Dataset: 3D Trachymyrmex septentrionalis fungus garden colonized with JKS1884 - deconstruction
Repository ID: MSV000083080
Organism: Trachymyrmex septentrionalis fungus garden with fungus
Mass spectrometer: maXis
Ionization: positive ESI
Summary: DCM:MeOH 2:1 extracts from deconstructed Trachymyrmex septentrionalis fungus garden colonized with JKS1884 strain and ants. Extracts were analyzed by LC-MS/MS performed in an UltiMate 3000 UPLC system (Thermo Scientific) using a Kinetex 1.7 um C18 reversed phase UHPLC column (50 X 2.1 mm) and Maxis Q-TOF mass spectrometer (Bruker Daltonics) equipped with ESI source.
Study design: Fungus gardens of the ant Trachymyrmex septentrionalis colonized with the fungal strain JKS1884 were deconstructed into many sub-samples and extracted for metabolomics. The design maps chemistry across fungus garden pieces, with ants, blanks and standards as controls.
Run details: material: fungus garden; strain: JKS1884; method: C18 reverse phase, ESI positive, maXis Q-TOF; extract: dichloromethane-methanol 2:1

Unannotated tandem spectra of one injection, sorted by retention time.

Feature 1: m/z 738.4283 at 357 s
| m/z | rel. int. |
|---|---|
| 738.4276 | 100 |
| 735.4150 | 44 |
| 369.2105 | 42 |
| 735.9205 | 38 |
| 510.3240 | 26 |
| 368.2536 | 25 |
| 453.3051 | 25 |
| 256.1292 | 24 |
| 469.2658 | 23 |
| 215.1731 | 19 |
| 271.1274 | 17 |
| 384.2193 | 16 |
| 645.4293 | 16 |
| 736.4163 | 15 |
| 454.2605 | 14 |
| 455.2599 | 14 |
| 270.1436 | 13 |
| 201.1608 | 12 |
| 370.2021 | 12 |
| 184.0716 | 11 |
| 646.4317 | 10 |
| 511.3332 | 10 |
| 409.2783 | 10 |
| 383.2305 | 9 |
| 736.9265 | 9 |
| 257.1196 | 8 |
| 456.2541 | 8 |
| 356.1818 | 7 |

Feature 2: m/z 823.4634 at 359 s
| m/z | rel. int. |
|---|---|
| 256.1304 | 100 |
| 369.2135 | 82 |
| 257.1134 | 47 |
| 370.2000 | 46 |
| 454.2653 | 43 |
| 455.2538 | 24 |
| 284.1587 | 12 |
| 342.2018 | 12 |
| 371.2013 | 11 |
| 128.0725 | 10 |
| 271.1319 | 7 |
| 258.1162 | 7 |
| 341.2192 | 7 |
| 384.2120 | 6 |
| 242.1560 | 5 |
| 456.2542 | 5 |
| 266.1512 | 4 |
| 101.0720 | 4 |
| 185.0931 | 3 |
| 327.2038 | 3 |
| 285.1620 | 2 |
| 102.0564 | 2 |
| 272.1275 | 2 |
| 469.2640 | 2 |

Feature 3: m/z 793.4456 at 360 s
| m/z | rel. int. |
|---|---|
| 356.1801 | 100 |
| 257.1121 | 90 |
| 441.2325 | 48 |
| 268.1646 | 21 |
| 353.2174 | 17 |
| 357.1827 | 15 |
| 328.1852 | 13 |
| 258.1150 | 13 |
| 442.2344 | 11 |
| 169.0979 | 5 |
| 128.0708 | 5 |
| 358.1859 | 3 |
| 269.1676 | 3 |
| 102.0560 | 3 |
| 354.2161 | 2 |
| 370.1931 | 2 |

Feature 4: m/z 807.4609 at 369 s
| m/z | rel. int. |
|---|---|
| 271.1289 | 100 |
| 370.1962 | 98 |
| 455.2497 | 53 |
| 257.1136 | 21 |
| 371.1992 | 20 |
| 268.1652 | 16 |
| 353.2181 | 14 |
| 272.1304 | 14 |
| 206.1277 | 13 |
| 356.1813 | 11 |
| 456.2515 | 10 |
| 169.0976 | 10 |
| 142.0872 | 9 |
| 342.2022 | 9 |
| 441.2356 | 7 |
| 247.1323 | 4 |
| 409.2820 | 4 |
| 335.2205 | 4 |
| 128.0698 | 4 |
| 324.2243 | 4 |
| 469.2661 | 4 |
| 384.2132 | 4 |
| 282.1826 | 4 |
| 372.2007 | 3 |
| 354.2228 | 3 |
| 805.5167 | 3 |
| 367.2352 | 3 |
| 258.1173 | 3 |

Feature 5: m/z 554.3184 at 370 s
| m/z | rel. int. |
|---|---|
| 257.1127 | 100 |
| 370.1967 | 23 |
| 102.0573 | 19 |
| 128.0714 | 19 |
| 258.1153 | 12 |
| 342.2011 | 8 |
| 371.2005 | 5 |
| 100.0767 | 5 |
| 215.1425 | 4 |
| 270.1454 | 3 |
| 243.1312 | 3 |
| 247.1287 | 2 |
| 469.2635 | 2 |
| 242.2810 | 2 |

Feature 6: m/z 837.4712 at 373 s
| m/z | rel. int. |
|---|---|
| 271.1283 | 100 |
| 384.2117 | 87 |
| 469.2639 | 58 |
| 385.2150 | 18 |
| 369.2119 | 17 |
| 470.2664 | 14 |
| 272.1317 | 13 |
| 356.2169 | 13 |
| 284.1602 | 12 |
| 142.0869 | 10 |
| 370.1996 | 8 |
| 257.1121 | 6 |
| 455.2476 | 4 |
| 328.1842 | 4 |
| 266.1506 | 4 |
| 102.0559 | 3 |
| 185.0922 | 3 |
| 471.2716 | 3 |
| 357.2202 | 3 |
| 215.1387 | 3 |
| 386.2171 | 2 |
| 114.0939 | 2 |
| 243.1342 | 2 |
| 285.1630 | 2 |

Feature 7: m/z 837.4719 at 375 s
| m/z | rel. int. |
|---|---|
| 271.1287 | 100 |
| 384.2129 | 85 |
| 469.2659 | 46 |
| 369.2130 | 15 |
| 385.2169 | 14 |
| 272.1301 | 13 |
| 284.1597 | 13 |
| 470.2685 | 12 |
| 370.1974 | 12 |
| 356.2167 | 11 |
| 142.0871 | 11 |
| 257.1128 | 7 |
| 455.2506 | 4 |
| 215.1385 | 4 |
| 102.0580 | 4 |
| 243.1348 | 3 |
| 357.2165 | 3 |
| 328.1898 | 3 |
| 266.1491 | 3 |
| 273.1358 | 3 |
| 114.0925 | 3 |
| 383.2306 | 3 |
| 270.1457 | 2 |
| 298.1745 | 2 |
| 199.1441 | 2 |

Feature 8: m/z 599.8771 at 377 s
| m/z | rel. int. |
|---|---|
| 271.1278 | 100 |
| 384.2126 | 75 |
| 201.1606 | 51 |
| 483.2784 | 48 |
| 142.0864 | 22 |
| 256.1270 | 17 |
| 385.2160 | 15 |
| 215.1761 | 15 |
| 568.3376 | 13 |
| 272.1314 | 12 |
| 324.2281 | 11 |
| 484.2853 | 10 |
| 223.1399 | 10 |
| 369.2126 | 8 |
| 356.2168 | 8 |
| 468.2778 | 7 |
| 243.1357 | 6 |
| 202.1646 | 6 |
| 409.2777 | 6 |
| 183.1492 | 5 |
| 342.2060 | 5 |
| 215.1357 | 5 |
| 403.2647 | 4 |
| 211.1413 | 4 |
| 590.3176 | 4 |
| 257.1179 | 3 |
| 128.0701 | 3 |
| 356.1811 | 3 |

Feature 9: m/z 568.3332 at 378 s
| m/z | rel. int. |
|---|---|
| 271.1297 | 100 |
| 257.1108 | 53 |
| 142.0878 | 37 |
| 270.1449 | 30 |
| 384.2126 | 20 |
| 370.1991 | 15 |
| 102.0564 | 15 |
| 243.1308 | 11 |
| 258.1190 | 10 |
| 114.0929 | 9 |
| 483.2757 | 9 |
| 272.1325 | 9 |
| 197.1302 | 8 |
| 242.1513 | 8 |
| 385.2224 | 7 |
| 383.2337 | 6 |
| 128.0724 | 6 |
| 215.1400 | 6 |
| 356.2222 | 6 |
| 565.6443 | 5 |
| 143.0838 | 5 |
| 342.2056 | 5 |
| 371.1967 | 5 |
| 185.1679 | 4 |
| 101.0738 | 3 |
| 369.2153 | 3 |
| 183.1556 | 3 |
| 256.1263 | 3 |

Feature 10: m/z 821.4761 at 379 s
| m/z | rel. int. |
|---|---|
| 271.1287 | 100 |
| 384.2119 | 81 |
| 469.2642 | 53 |
| 268.1655 | 17 |
| 385.2157 | 16 |
| 353.2176 | 15 |
| 470.2669 | 14 |
| 272.1320 | 13 |
| 356.2172 | 12 |
| 142.0871 | 11 |
| 169.0981 | 6 |
| 328.1862 | 4 |
| 102.0566 | 3 |
| 370.1985 | 3 |
| 354.2191 | 3 |
| 243.1337 | 3 |
| 257.1133 | 3 |
| 357.2210 | 3 |
| 471.2713 | 2 |
| 386.2172 | 2 |
| 269.1681 | 2 |
| 114.0932 | 2 |

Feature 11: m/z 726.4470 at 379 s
| m/z | rel. int. |
|---|---|
| 271.1291 | 100 |
| 469.2651 | 98 |
| 384.2123 | 97 |
| 631.4145 | 83 |
| 632.4175 | 34 |
| 201.1601 | 34 |
| 470.2684 | 25 |
| 385.2142 | 23 |
| 353.2186 | 16 |
| 370.1967 | 15 |
| 455.2492 | 14 |
| 272.1324 | 13 |
| 356.2184 | 12 |
| 142.0870 | 12 |
| 645.4318 | 8 |
| 268.1656 | 7 |
| 409.2790 | 7 |
| 633.4188 | 6 |
| 257.1120 | 6 |
| 215.1747 | 5 |
| 386.2175 | 4 |
| 471.2699 | 4 |
| 102.0563 | 4 |
| 456.2535 | 4 |
| 324.2277 | 4 |
| 328.1859 | 4 |
| 354.2199 | 3 |
| 646.4319 | 3 |

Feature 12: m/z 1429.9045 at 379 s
| m/z | rel. int. |
|---|---|
| 821.4785 | 100 |
| 469.2656 | 97 |
| 822.4808 | 46 |
| 470.2684 | 24 |
| 353.2177 | 22 |
| 455.2503 | 15 |
| 1229.7552 | 12 |
| 823.4842 | 12 |
| 807.4614 | 11 |
| 1230.7604 | 9 |
| 384.2119 | 7 |
| 736.4245 | 6 |
| 808.4658 | 6 |
| 354.2205 | 4 |
| 471.2708 | 4 |
| 456.2527 | 4 |
| 1231.7609 | 3 |
| 737.4300 | 3 |
| 1215.7400 | 3 |

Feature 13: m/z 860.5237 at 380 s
| m/z | rel. int. |
|---|---|
| 440.2495 | 100 |
| 612.4073 | 76 |
| 667.3769 | 56 |
| 355.1970 | 47 |
| 626.4225 | 42 |
| 381.2484 | 37 |
| 613.4108 | 26 |
| 441.2522 | 23 |
| 653.3625 | 22 |
| 823.4693 | 20 |
| 256.1290 | 20 |
| 509.3079 | 20 |
| 668.3792 | 20 |
| 296.1966 | 19 |
| 442.2639 | 19 |
| 738.4142 | 18 |
| 568.3098 | 17 |
| 627.4260 | 16 |
| 809.4514 | 13 |
| 666.4199 | 10 |
| 356.1990 | 9 |
| 724.3989 | 9 |
| 669.3876 | 9 |
| 824.4699 | 9 |
| 382.2512 | 8 |
| 581.3649 | 8 |
| 822.5109 | 8 |
| 737.4548 | 7 |

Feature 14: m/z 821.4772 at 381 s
| m/z | rel. int. |
|---|---|
| 271.1288 | 100 |
| 384.2122 | 76 |
| 469.2641 | 37 |
| 270.1440 | 22 |
| 383.2279 | 21 |
| 268.1646 | 18 |
| 385.2166 | 17 |
| 257.1125 | 16 |
| 353.2172 | 16 |
| 370.1966 | 14 |
| 272.1331 | 13 |
| 468.2789 | 12 |
| 356.2188 | 11 |
| 470.2687 | 11 |
| 142.0872 | 11 |
| 455.2484 | 9 |
| 169.0978 | 6 |
| 342.2039 | 4 |
| 258.1159 | 4 |
| 269.1673 | 4 |
| 367.2330 | 3 |
| 215.1384 | 3 |
| 102.0568 | 3 |
| 282.1808 | 3 |
| 371.1998 | 3 |
| 357.2203 | 3 |
| 243.1340 | 2 |
| 354.2205 | 2 |

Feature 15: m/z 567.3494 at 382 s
| m/z | rel. int. |
|---|---|
| 270.1446 | 100 |
| 142.0871 | 21 |
| 383.2270 | 20 |
| 271.1475 | 15 |
| 101.0723 | 14 |
| 242.1499 | 12 |
| 214.1547 | 11 |
| 114.0925 | 8 |
| 341.2200 | 4 |
| 384.2316 | 4 |
| 482.2950 | 4 |
| 197.1306 | 3 |
| 323.2086 | 3 |
| 243.1497 | 2 |
| 159.1143 | 2 |
| 224.1375 | 2 |

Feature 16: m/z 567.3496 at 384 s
| m/z | rel. int. |
|---|---|
| 256.1288 | 100 |
| 270.1450 | 75 |
| 271.1286 | 44 |
| 142.0871 | 19 |
| 128.0719 | 17 |
| 257.1306 | 17 |
| 383.2253 | 15 |
| 214.1570 | 15 |
| 101.0738 | 14 |
| 564.6447 | 14 |
| 369.2154 | 12 |
| 114.0933 | 12 |
| 242.1507 | 9 |
| 341.2198 | 7 |
| 197.1274 | 7 |
| 482.3054 | 5 |
| 370.2230 | 5 |
| 565.6455 | 5 |
| 483.2939 | 4 |
| 114.1184 | 4 |
| 564.3917 | 4 |
| 129.0716 | 4 |
| 272.1534 | 4 |
| 370.2067 | 4 |
| 109.1021 | 4 |
| 201.1234 | 3 |
| 355.2293 | 3 |
| 196.1530 | 3 |

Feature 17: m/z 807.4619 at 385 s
| m/z | rel. int. |
|---|---|
| 257.1134 | 100 |
| 370.1969 | 81 |
| 455.2489 | 48 |
| 342.2024 | 19 |
| 268.1668 | 16 |
| 353.2178 | 15 |
| 371.1996 | 14 |
| 258.1180 | 13 |
| 456.2523 | 12 |
| 128.0721 | 10 |
| 169.0982 | 8 |
| 269.1759 | 4 |
| 372.2026 | 3 |
| 343.1986 | 3 |
| 354.2134 | 3 |
| 325.2204 | 2 |
| 328.1816 | 2 |
| 457.2567 | 2 |
| 102.0542 | 2 |

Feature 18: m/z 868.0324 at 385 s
| m/z | rel. int. |
|---|---|
| 626.4222 | 100 |
| 440.2496 | 92 |
| 667.3774 | 65 |
| 355.1970 | 65 |
| 627.4271 | 38 |
| 381.2480 | 38 |
| 296.1971 | 25 |
| 668.3821 | 24 |
| 823.4691 | 23 |
| 509.3083 | 23 |
| 256.1288 | 22 |
| 442.2629 | 22 |
| 441.2520 | 21 |
| 454.2662 | 21 |
| 738.4131 | 21 |
| 612.4053 | 15 |
| 568.3084 | 14 |
| 669.3898 | 13 |
| 824.4755 | 13 |
| 666.4216 | 11 |
| 382.2516 | 11 |
| 739.4171 | 11 |
| 356.2015 | 10 |
| 628.4291 | 8 |
| 510.3142 | 8 |
| 681.3977 | 8 |
| 581.3636 | 7 |
| 246.1799 | 7 |

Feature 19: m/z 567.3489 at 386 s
| m/z | rel. int. |
|---|---|
| 271.1284 | 100 |
| 142.0858 | 22 |
| 384.2122 | 20 |
| 256.1308 | 16 |
| 102.0567 | 15 |
| 243.1335 | 11 |
| 114.0915 | 8 |
| 272.1289 | 8 |
| 356.2140 | 7 |
| 483.2808 | 7 |
| 270.1439 | 7 |
| 215.1379 | 7 |
| 257.1123 | 4 |
| 369.2125 | 4 |
| 385.2220 | 4 |
| 197.1292 | 4 |
| 564.6414 | 4 |
| 257.1307 | 4 |
| 213.1579 | 3 |
| 370.2038 | 3 |
| 128.0731 | 2 |
| 101.0734 | 2 |
| 298.2101 | 2 |

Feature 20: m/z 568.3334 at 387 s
| m/z | rel. int. |
|---|---|
| 271.1282 | 100 |
| 142.0869 | 25 |
| 384.2114 | 24 |
| 272.1317 | 15 |
| 102.0566 | 11 |
| 243.1331 | 8 |
| 215.1387 | 8 |
| 385.2138 | 7 |
| 114.0927 | 7 |
| 356.2170 | 5 |
| 483.2806 | 4 |
| 185.1641 | 2 |

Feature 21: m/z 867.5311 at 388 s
| m/z | rel. int. |
|---|---|
| 440.2486 | 100 |
| 626.4224 | 91 |
| 667.3766 | 73 |
| 355.1955 | 62 |
| 381.2480 | 40 |
| 627.4257 | 34 |
| 296.1954 | 30 |
| 454.2641 | 30 |
| 256.1288 | 28 |
| 441.2520 | 26 |
| 442.2636 | 25 |
| 823.4665 | 24 |
| 668.3794 | 23 |
| 509.3063 | 22 |
| 738.4160 | 21 |
| 568.3094 | 20 |
| 612.4056 | 17 |
| 669.3870 | 13 |
| 666.4191 | 13 |
| 356.1999 | 12 |
| 824.4686 | 12 |
| 382.2517 | 10 |
| 681.3947 | 10 |
| 739.4171 | 9 |
| 648.4044 | 8 |
| 357.2101 | 7 |
| 822.5110 | 7 |
| 581.3656 | 7 |

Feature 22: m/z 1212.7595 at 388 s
| m/z | rel. int. |
|---|---|
| 1212.7603 | 100 |
| 1210.7313 | 1 |

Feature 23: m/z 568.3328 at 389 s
| m/z | rel. int. |
|---|---|
| 271.1281 | 100 |
| 142.0876 | 37 |
| 384.2110 | 22 |
| 296.1951 | 12 |
| 102.0562 | 10 |
| 272.1318 | 10 |
| 211.1435 | 8 |
| 256.1270 | 8 |
| 185.0942 | 8 |
| 215.1396 | 7 |
| 385.2126 | 7 |
| 243.1327 | 7 |
| 114.0943 | 6 |
| 257.1093 | 6 |
| 565.6484 | 4 |
| 483.2753 | 4 |
| 183.1489 | 4 |
| 356.2160 | 4 |
| 197.1296 | 4 |
| 270.1430 | 4 |
| 370.1917 | 3 |
| 214.1184 | 3 |
| 313.1864 | 3 |
| 342.1962 | 3 |
| 143.0887 | 3 |
| 299.1713 | 2 |
| 273.1325 | 2 |
| 484.2827 | 2 |

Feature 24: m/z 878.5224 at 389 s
| m/z | rel. int. |
|---|---|
| 648.4066 | 100 |
| 355.1984 | 56 |
| 440.2493 | 54 |
| 667.3804 | 48 |
| 649.4079 | 35 |
| 454.2675 | 28 |
| 875.0045 | 26 |
| 296.1951 | 25 |
| 668.3787 | 21 |
| 184.0721 | 20 |
| 256.1290 | 19 |
| 634.3871 | 18 |
| 738.4187 | 17 |
| 823.4746 | 17 |
| 469.2638 | 17 |
| 381.2471 | 16 |
| 441.2542 | 16 |
| 875.5085 | 14 |
| 455.2658 | 13 |
| 369.2133 | 13 |
| 568.3101 | 12 |
| 681.3950 | 10 |
| 626.4228 | 10 |
| 824.4698 | 10 |
| 211.1428 | 9 |
| 682.3898 | 9 |
| 185.0874 | 8 |
| 650.4169 | 8 |

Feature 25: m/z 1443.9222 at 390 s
| m/z | rel. int. |
|---|---|
| 821.4761 | 100 |
| 469.2642 | 95 |
| 822.4791 | 48 |
| 470.2683 | 23 |
| 353.2164 | 20 |
| 823.4836 | 12 |
| 1229.7543 | 12 |
| 455.2496 | 10 |
| 1230.7551 | 9 |
| 384.2119 | 6 |
| 736.4232 | 6 |
| 471.2708 | 5 |
| 354.2214 | 3 |
| 1231.7596 | 3 |
| 737.4243 | 3 |
| 456.2511 | 2 |
| 824.4827 | 2 |

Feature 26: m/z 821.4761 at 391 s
| m/z | rel. int. |
|---|---|
| 271.1288 | 100 |
| 384.2117 | 69 |
| 469.2647 | 39 |
| 268.1654 | 18 |
| 272.1321 | 15 |
| 385.2163 | 14 |
| 257.1130 | 14 |
| 356.2182 | 11 |
| 353.2185 | 11 |
| 142.0870 | 11 |
| 370.1962 | 10 |
| 470.2670 | 10 |
| 169.0974 | 6 |
| 455.2506 | 4 |
| 102.0567 | 4 |
| 282.1812 | 4 |
| 328.1868 | 4 |
| 215.1394 | 3 |
| 367.2300 | 2 |
| 243.1326 | 2 |
| 114.0932 | 2 |
| 371.2001 | 2 |
| 342.2014 | 2 |
| 269.1664 | 2 |

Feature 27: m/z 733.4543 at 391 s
| m/z | rel. int. |
|---|---|
| 271.1293 | 100 |
| 469.2660 | 92 |
| 384.2129 | 90 |
| 645.4305 | 73 |
| 215.1742 | 52 |
| 370.1953 | 26 |
| 646.4349 | 25 |
| 470.2720 | 25 |
| 257.1133 | 22 |
| 385.2176 | 20 |
| 455.2503 | 17 |
| 353.2191 | 14 |
| 356.2188 | 14 |
| 272.1309 | 14 |
| 409.2792 | 10 |
| 456.2548 | 7 |
| 142.0869 | 7 |
| 216.1762 | 7 |
| 367.2310 | 6 |
| 270.1436 | 6 |
| 471.2711 | 5 |
| 268.1654 | 4 |
| 371.2092 | 4 |
| 342.2091 | 4 |
| 357.2206 | 4 |
| 184.0737 | 4 |
| 282.1797 | 4 |
| 647.4337 | 4 |

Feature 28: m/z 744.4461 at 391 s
| m/z | rel. int. |
|---|---|
| 744.4455 | 100 |
| 741.4405 | 21 |
| 469.2650 | 20 |
| 645.4275 | 19 |
| 215.1741 | 19 |
| 741.9463 | 15 |
| 742.4307 | 15 |
| 271.1260 | 13 |
| 270.1410 | 11 |
| 383.2231 | 11 |
| 216.1775 | 10 |
| 609.3757 | 7 |
| 470.2602 | 7 |
| 272.1290 | 7 |
| 353.2194 | 7 |
| 451.3292 | 7 |
| 444.2982 | 7 |
| 184.0753 | 6 |
| 257.1209 | 6 |
| 384.2119 | 6 |
| 423.2996 | 6 |
| 551.2719 | 5 |
| 646.4538 | 5 |
| 605.5565 | 5 |
| 468.2829 | 5 |
| 201.1661 | 5 |
| 247.1217 | 5 |
| 284.1652 | 5 |

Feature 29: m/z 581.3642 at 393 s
| m/z | rel. int. |
|---|---|
| 270.1446 | 100 |
| 101.0722 | 15 |
| 242.1478 | 14 |
| 214.1536 | 14 |
| 383.2299 | 12 |
| 271.1449 | 11 |
| 185.0925 | 11 |
| 142.0845 | 10 |
| 384.2218 | 9 |
| 296.1944 | 8 |
| 196.1432 | 6 |
| 272.1360 | 6 |
| 211.1479 | 5 |
| 355.2282 | 5 |
| 440.2512 | 5 |
| 197.1667 | 4 |
| 186.0947 | 4 |
| 211.1055 | 4 |
| 496.3102 | 4 |
| 183.1526 | 4 |
| 311.2291 | 4 |
| 256.1292 | 3 |
| 175.1103 | 3 |
| 243.1397 | 3 |
| 266.1622 | 3 |
| 173.0964 | 3 |
| 222.1410 | 3 |
| 299.1699 | 3 |

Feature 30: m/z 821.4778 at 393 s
| m/z | rel. int. |
|---|---|
| 271.1302 | 100 |
| 384.2127 | 77 |
| 469.2684 | 43 |
| 385.2162 | 16 |
| 356.2164 | 16 |
| 268.1627 | 15 |
| 257.1136 | 14 |
| 353.2178 | 13 |
| 272.1338 | 13 |
| 370.1957 | 10 |
| 470.2720 | 7 |
| 142.0873 | 6 |
| 102.0538 | 6 |
| 184.0748 | 5 |
| 455.2547 | 5 |
| 357.2212 | 5 |
| 386.2231 | 4 |
| 243.1376 | 4 |
| 270.1440 | 4 |
| 354.2212 | 3 |
| 169.0986 | 3 |
| 269.1664 | 3 |
| 329.1855 | 3 |
| 341.2083 | 2 |
| 355.2319 | 2 |
| 342.2215 | 2 |
| 328.1781 | 2 |
| 367.2603 | 2 |

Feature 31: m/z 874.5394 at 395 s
| m/z | rel. int. |
|---|---|
| 454.2641 | 100 |
| 626.4219 | 72 |
| 355.1965 | 54 |
| 681.3918 | 50 |
| 627.4259 | 29 |
| 381.2494 | 26 |
| 455.2682 | 25 |
| 256.1301 | 21 |
| 837.4851 | 19 |
| 682.3933 | 18 |
| 296.1965 | 18 |
| 509.3047 | 16 |
| 442.2642 | 14 |
| 356.2001 | 13 |
| 582.3250 | 13 |
| 752.4283 | 13 |
| 648.4047 | 11 |
| 669.3905 | 10 |
| 666.4178 | 9 |
| 838.4874 | 8 |
| 667.3796 | 7 |
| 327.2011 | 6 |
| 628.4265 | 6 |
| 753.4311 | 5 |
| 510.3060 | 5 |
| 382.2514 | 5 |
| 822.5113 | 5 |
| 456.2715 | 5 |

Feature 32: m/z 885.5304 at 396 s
| m/z | rel. int. |
|---|---|
| 454.2650 | 100 |
| 648.4043 | 94 |
| 355.1969 | 68 |
| 681.3946 | 46 |
| 649.4083 | 41 |
| 256.1292 | 27 |
| 296.1966 | 26 |
| 455.2709 | 23 |
| 381.2521 | 22 |
| 837.4836 | 18 |
| 682.3897 | 15 |
| 184.0729 | 14 |
| 356.2043 | 12 |
| 582.3274 | 11 |
| 626.4279 | 11 |
| 838.4914 | 11 |
| 752.4341 | 11 |
| 882.0224 | 10 |
| 650.4081 | 10 |
| 882.5181 | 9 |
| 456.2722 | 9 |
| 382.2548 | 8 |
| 531.2913 | 8 |
| 211.1424 | 7 |
| 228.1694 | 7 |
| 297.1985 | 6 |
| 883.0253 | 6 |
| 369.2127 | 5 |

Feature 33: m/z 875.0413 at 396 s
| m/z | rel. int. |
|---|---|
| 454.2647 | 100 |
| 355.1974 | 52 |
| 626.4228 | 51 |
| 256.1284 | 36 |
| 681.3943 | 33 |
| 381.2487 | 29 |
| 455.2702 | 28 |
| 296.1975 | 26 |
| 627.4258 | 23 |
| 648.3998 | 17 |
| 682.3914 | 16 |
| 509.3065 | 14 |
| 369.2138 | 14 |
| 468.2784 | 13 |
| 582.3295 | 13 |
| 649.4105 | 12 |
| 667.3793 | 12 |
| 442.2606 | 11 |
| 837.4768 | 11 |
| 356.2004 | 10 |
| 669.3856 | 10 |
| 211.1438 | 9 |
| 440.2445 | 9 |
| 752.4384 | 9 |
| 666.4180 | 9 |
| 838.4859 | 8 |
| 456.2746 | 8 |
| 185.0936 | 8 |

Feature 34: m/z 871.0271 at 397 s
| m/z | rel. int. |
|---|---|
| 454.2658 | 100 |
| 355.1980 | 62 |
| 648.4054 | 43 |
| 626.4219 | 41 |
| 256.1284 | 41 |
| 667.3762 | 41 |
| 381.2495 | 28 |
| 296.1975 | 28 |
| 440.2487 | 27 |
| 468.2772 | 25 |
| 369.2137 | 25 |
| 455.2679 | 23 |
| 627.4164 | 21 |
| 668.3768 | 20 |
| 681.3951 | 20 |
| 823.4615 | 19 |
| 649.4086 | 18 |
| 612.4069 | 17 |
| 582.3306 | 16 |
| 356.2051 | 16 |
| 442.2651 | 14 |
| 370.2136 | 13 |
| 509.3113 | 13 |
| 738.4186 | 12 |
| 441.2545 | 12 |
| 824.4686 | 11 |
| 666.4160 | 10 |
| 581.3607 | 10 |

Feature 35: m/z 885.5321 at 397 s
| m/z | rel. int. |
|---|---|
| 184.0725 | 100 |
| 648.4108 | 65 |
| 544.3578 | 54 |
| 454.2665 | 36 |
| 355.1974 | 33 |
| 256.1278 | 29 |
| 377.3203 | 28 |
| 649.4035 | 26 |
| 662.4161 | 26 |
| 296.2002 | 23 |
| 681.3915 | 23 |
| 588.3265 | 21 |
| 545.3657 | 21 |
| 381.2483 | 19 |
| 175.1127 | 19 |
| 882.0215 | 18 |
| 582.3134 | 18 |
| 440.2554 | 17 |
| 185.0766 | 17 |
| 645.4240 | 16 |
| 173.0970 | 16 |
| 668.3683 | 15 |
| 882.5086 | 13 |
| 369.2064 | 13 |
| 682.4014 | 13 |
| 456.2774 | 12 |
| 667.3779 | 11 |
| 163.1502 | 11 |

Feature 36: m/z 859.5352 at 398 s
| m/z | rel. int. |
|---|---|
| 626.4205 | 100 |
| 454.2671 | 81 |
| 355.2004 | 63 |
| 381.2473 | 52 |
| 627.4286 | 51 |
| 667.3744 | 45 |
| 256.1289 | 41 |
| 440.2514 | 31 |
| 296.1967 | 29 |
| 455.2654 | 26 |
| 823.4687 | 26 |
| 426.2652 | 25 |
| 509.3108 | 24 |
| 184.0730 | 24 |
| 738.4067 | 20 |
| 668.3895 | 19 |
| 356.2022 | 19 |
| 639.3818 | 19 |
| 739.4183 | 18 |
| 612.4042 | 16 |
| 582.3188 | 16 |
| 382.2500 | 16 |
| 510.3100 | 16 |
| 369.2072 | 15 |
| 283.0199 | 14 |
| 650.4329 | 14 |
| 566.3451 | 13 |
| 211.1395 | 13 |

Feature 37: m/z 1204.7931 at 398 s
| m/z | rel. int. |
|---|---|
| 582.3486 | 100 |
| 497.2963 | 37 |
| 583.3519 | 31 |
| 384.2111 | 20 |
| 409.2782 | 18 |
| 498.2988 | 14 |
| 990.6281 | 11 |
| 271.1308 | 7 |
| 584.3557 | 6 |
| 410.2846 | 5 |
| 991.6288 | 5 |
| 385.2141 | 5 |
| 905.5840 | 4 |
| 324.2284 | 4 |
| 568.3309 | 4 |
| 312.2286 | 3 |
| 581.3661 | 3 |
| 567.3391 | 2 |
| 566.3416 | 2 |
| 499.3051 | 2 |
| 544.3638 | 2 |

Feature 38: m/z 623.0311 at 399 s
| m/z | rel. int. |
|---|---|
| 540.0064 | 100 |
| 623.0322 | 90 |
| 477.9891 | 34 |
| 558.0167 | 31 |
| 393.9713 | 21 |
| 475.9924 | 19 |
| 324.2274 | 19 |
| 455.9882 | 18 |
| 211.1443 | 17 |
| 413.9772 | 15 |
| 415.9741 | 13 |
| 541.0093 | 11 |
| 351.9580 | 9 |
| 183.1490 | 9 |
| 331.9537 | 8 |
| 296.1951 | 7 |
| 457.9831 | 7 |
| 289.9411 | 7 |
| 409.2801 | 6 |
| 215.1770 | 5 |
| 333.9481 | 5 |
| 395.9655 | 4 |
| 353.9536 | 4 |
| 329.9589 | 4 |
| 291.9373 | 4 |
| 478.9899 | 4 |
| 290.9259 | 4 |
| 325.2299 | 4 |

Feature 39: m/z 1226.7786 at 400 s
| m/z | rel. int. |
|---|---|
| 1226.7843 | 100 |
| 419.2496 | 34 |
| 684.4498 | 31 |
| 544.3539 | 30 |
| 384.2098 | 19 |
| 134.0435 | 18 |
| 257.1189 | 17 |
| 553.3593 | 17 |
| 469.2726 | 16 |
| 535.3450 | 16 |
| 440.2777 | 13 |
| 470.2748 | 13 |
| 685.4522 | 12 |
| 455.2992 | 10 |
| 525.3736 | 10 |
| 666.4363 | 10 |
| 545.3680 | 9 |
| 510.3859 | 9 |
| 411.3201 | 8 |
| 1200.1942 | 8 |
| 1222.9943 | 8 |
| 279.2026 | 8 |
| 354.2420 | 7 |
| 409.1981 | 7 |
| 332.1984 | 7 |
| 679.4255 | 7 |
| 487.2248 | 7 |
| 571.3632 | 7 |

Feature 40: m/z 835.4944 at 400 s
| m/z | rel. int. |
|---|---|
| 271.1293 | 100 |
| 384.2135 | 44 |
| 184.0743 | 40 |
| 469.2689 | 35 |
| 272.1319 | 19 |
| 398.2212 | 19 |
| 367.2344 | 16 |
| 467.3128 | 16 |
| 282.1818 | 15 |
| 385.2164 | 15 |
| 356.2153 | 11 |
| 575.5055 | 11 |
| 270.1498 | 11 |
| 566.3416 | 10 |
| 470.2589 | 9 |
| 175.1142 | 9 |
| 107.0860 | 9 |
| 399.2296 | 9 |
| 567.3456 | 8 |
| 142.0831 | 8 |
| 377.3227 | 8 |
| 239.2317 | 7 |
| 353.2148 | 7 |
| 134.0459 | 7 |
| 102.0533 | 7 |
| 143.0882 | 6 |
| 468.3254 | 6 |
| 393.2315 | 6 |

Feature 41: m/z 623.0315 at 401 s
| m/z | rel. int. |
|---|---|
| 623.0308 | 100 |
| 540.0054 | 92 |
| 477.9884 | 37 |
| 558.0162 | 31 |
| 475.9923 | 24 |
| 393.9688 | 19 |
| 455.9867 | 19 |
| 413.9752 | 16 |
| 415.9705 | 15 |
| 331.9537 | 13 |
| 541.0064 | 9 |
| 324.2259 | 8 |
| 211.1437 | 8 |
| 351.9586 | 7 |
| 457.9839 | 7 |
| 245.9365 | 5 |
| 289.9450 | 5 |
| 269.9398 | 5 |
| 287.9488 | 5 |
| 353.9528 | 4 |
| 291.9374 | 4 |
| 296.1980 | 4 |
| 559.0181 | 4 |
| 395.9639 | 4 |
| 333.9500 | 4 |
| 373.9672 | 4 |
| 478.9907 | 4 |

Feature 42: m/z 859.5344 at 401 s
| m/z | rel. int. |
|---|---|
| 626.4246 | 100 |
| 454.2642 | 87 |
| 667.3815 | 56 |
| 440.2481 | 45 |
| 369.2151 | 34 |
| 381.2458 | 34 |
| 296.1950 | 32 |
| 627.4240 | 32 |
| 355.1987 | 30 |
| 184.0728 | 28 |
| 823.4623 | 24 |
| 509.3103 | 24 |
| 256.1300 | 22 |
| 738.4108 | 19 |
| 455.2701 | 19 |
| 668.3755 | 18 |
| 426.2715 | 17 |
| 612.4164 | 16 |
| 283.0200 | 16 |
| 441.2519 | 14 |
| 382.2635 | 14 |
| 551.2615 | 13 |
| 582.3261 | 13 |
| 628.4335 | 12 |
| 824.4772 | 11 |
| 310.2049 | 11 |
| 370.2097 | 11 |
| 640.4377 | 11 |

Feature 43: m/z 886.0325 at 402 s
| m/z | rel. int. |
|---|---|
| 454.2660 | 100 |
| 648.4058 | 96 |
| 681.3930 | 50 |
| 369.2143 | 50 |
| 649.4082 | 39 |
| 270.1438 | 24 |
| 682.3977 | 22 |
| 455.2675 | 21 |
| 296.1956 | 18 |
| 837.4823 | 17 |
| 752.4286 | 13 |
| 838.4825 | 12 |
| 626.4272 | 12 |
| 582.3259 | 12 |
| 381.2499 | 11 |
| 753.4249 | 9 |
| 370.2158 | 8 |
| 456.2763 | 8 |
| 650.4227 | 8 |
| 468.2797 | 7 |
| 531.2903 | 7 |
| 246.1833 | 7 |
| 509.3054 | 6 |
| 256.1288 | 6 |
| 211.1396 | 6 |
| 199.1094 | 6 |
| 228.1709 | 6 |
| 662.4290 | 5 |

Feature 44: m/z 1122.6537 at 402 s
| m/z | rel. int. |
|---|---|
| 454.2650 | 100 |
| 681.3915 | 82 |
| 369.2142 | 41 |
| 837.4816 | 39 |
| 752.4254 | 36 |
| 455.2680 | 34 |
| 682.3957 | 34 |
| 582.3234 | 22 |
| 753.4301 | 17 |
| 838.4858 | 16 |
| 270.1454 | 10 |
| 370.2162 | 9 |
| 1122.6495 | 8 |
| 583.3270 | 8 |
| 924.5120 | 7 |
| 257.1326 | 6 |
| 468.2820 | 6 |
| 313.1841 | 5 |
| 469.2841 | 5 |
| 1019.6099 | 5 |
| 839.4827 | 5 |
| 271.1427 | 4 |
| 683.3931 | 4 |
| 754.4380 | 4 |
| 456.2647 | 4 |
| 925.5131 | 4 |
| 384.2236 | 4 |
| 412.2434 | 4 |

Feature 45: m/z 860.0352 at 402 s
| m/z | rel. int. |
|---|---|
| 454.2661 | 100 |
| 626.4218 | 77 |
| 369.2123 | 56 |
| 381.2487 | 44 |
| 667.3816 | 43 |
| 627.4310 | 36 |
| 296.1956 | 33 |
| 455.2668 | 26 |
| 426.2714 | 24 |
| 823.4674 | 20 |
| 668.3810 | 19 |
| 270.1482 | 19 |
| 509.3079 | 19 |
| 612.4073 | 17 |
| 738.4139 | 14 |
| 382.2499 | 14 |
| 355.1960 | 13 |
| 582.3271 | 13 |
| 184.0742 | 12 |
| 681.4002 | 12 |
| 370.2188 | 12 |
| 650.4335 | 11 |
| 824.4657 | 11 |
| 256.1266 | 10 |
| 211.1432 | 9 |
| 413.2834 | 9 |
| 565.3715 | 9 |
| 739.4026 | 8 |

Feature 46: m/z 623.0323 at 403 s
| m/z | rel. int. |
|---|---|
| 623.0314 | 100 |
| 540.0049 | 99 |
| 477.9894 | 34 |
| 558.0170 | 32 |
| 475.9924 | 20 |
| 393.9698 | 18 |
| 455.9874 | 16 |
| 541.0099 | 14 |
| 415.9720 | 14 |
| 413.9753 | 11 |
| 331.9524 | 8 |
| 457.9812 | 8 |
| 351.9616 | 7 |
| 289.9442 | 6 |
| 478.9885 | 6 |
| 211.1445 | 5 |
| 290.9271 | 5 |
| 333.9503 | 4 |
| 296.1976 | 4 |
| 352.9427 | 4 |
| 353.9578 | 4 |
| 309.9498 | 4 |
| 395.9635 | 4 |
| 329.9577 | 4 |
| 291.9385 | 3 |
| 287.9501 | 3 |

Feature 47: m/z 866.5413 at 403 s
| m/z | rel. int. |
|---|---|
| 454.2660 | 100 |
| 626.4236 | 70 |
| 355.1973 | 60 |
| 381.2493 | 45 |
| 681.3917 | 38 |
| 296.1964 | 37 |
| 455.2659 | 29 |
| 256.1287 | 25 |
| 369.2115 | 23 |
| 627.4270 | 20 |
| 327.2025 | 15 |
| 184.0740 | 14 |
| 509.3118 | 14 |
| 682.3976 | 13 |
| 426.2665 | 13 |
| 653.3981 | 12 |
| 838.4897 | 11 |
| 215.1764 | 11 |
| 837.4920 | 10 |
| 341.2170 | 9 |
| 667.3730 | 9 |
| 753.4427 | 9 |
| 683.3893 | 9 |
| 582.3168 | 8 |
| 752.4307 | 8 |
| 185.0929 | 8 |
| 356.1960 | 7 |
| 228.1707 | 7 |

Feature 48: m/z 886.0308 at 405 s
| m/z | rel. int. |
|---|---|
| 648.4063 | 100 |
| 369.2115 | 87 |
| 468.2803 | 70 |
| 454.2617 | 43 |
| 634.3859 | 38 |
| 296.1991 | 38 |
| 270.1432 | 35 |
| 649.4089 | 30 |
| 681.3958 | 23 |
| 370.2161 | 20 |
| 650.4001 | 18 |
| 635.3889 | 18 |
| 469.2753 | 17 |
| 627.4254 | 16 |
| 381.2501 | 15 |
| 695.4088 | 15 |
| 837.4611 | 15 |
| 531.2939 | 14 |
| 682.3867 | 13 |
| 256.1291 | 13 |
| 470.2856 | 11 |
| 327.2017 | 11 |
| 582.3224 | 11 |
| 696.4233 | 10 |
| 662.4186 | 10 |
| 199.1042 | 10 |
| 752.4432 | 10 |
| 626.4390 | 10 |

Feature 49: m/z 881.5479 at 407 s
| m/z | rel. int. |
|---|---|
| 468.2815 | 100 |
| 626.4234 | 68 |
| 369.2104 | 61 |
| 454.2695 | 39 |
| 695.4138 | 36 |
| 381.2510 | 36 |
| 184.0705 | 31 |
| 627.4255 | 30 |
| 355.2000 | 29 |
| 469.2812 | 28 |
| 648.4073 | 25 |
| 383.2239 | 25 |
| 640.4364 | 24 |
| 256.1253 | 23 |
| 296.1960 | 21 |
| 442.2711 | 19 |
| 270.1461 | 18 |
| 509.3119 | 18 |
| 681.3953 | 16 |
| 440.2544 | 15 |
| 455.2657 | 15 |
| 696.4117 | 14 |
| 752.4362 | 14 |
| 669.4020 | 13 |
| 437.3631 | 13 |
| 851.4992 | 13 |
| 370.2162 | 12 |
| 670.3893 | 12 |

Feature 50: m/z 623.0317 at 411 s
| m/z | rel. int. |
|---|---|
| 540.0058 | 100 |
| 623.0327 | 89 |
| 477.9892 | 40 |
| 558.0166 | 31 |
| 475.9931 | 25 |
| 455.9860 | 22 |
| 393.9699 | 22 |
| 415.9719 | 18 |
| 413.9780 | 14 |
| 541.0075 | 12 |
| 331.9546 | 12 |
| 351.9603 | 8 |
| 457.9803 | 7 |
| 289.9455 | 5 |
| 287.9463 | 5 |
| 373.9642 | 4 |
| 329.9598 | 4 |
| 395.9647 | 4 |
| 478.9879 | 4 |
| 290.9268 | 4 |
| 353.9564 | 4 |
| 391.9730 | 4 |
| 291.9410 | 3 |
| 211.1434 | 3 |
| 559.0184 | 3 |
| 476.9929 | 3 |

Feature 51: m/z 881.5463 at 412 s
| m/z | rel. int. |
|---|---|
| 468.2806 | 100 |
| 626.4219 | 75 |
| 369.2112 | 55 |
| 695.4086 | 37 |
| 381.2467 | 33 |
| 469.2831 | 33 |
| 270.1466 | 30 |
| 696.4112 | 24 |
| 184.0744 | 20 |
| 627.4283 | 19 |
| 509.3070 | 18 |
| 442.2666 | 16 |
| 851.5094 | 15 |
| 669.3926 | 15 |
| 370.2149 | 15 |
| 296.1955 | 13 |
| 766.4460 | 12 |
| 596.3405 | 9 |
| 666.4146 | 9 |
| 443.2632 | 8 |
| 357.2106 | 8 |
| 470.2865 | 7 |
| 510.3128 | 7 |
| 822.5167 | 7 |
| 697.4363 | 6 |
| 628.4380 | 6 |
| 454.2654 | 6 |
| 581.3634 | 6 |
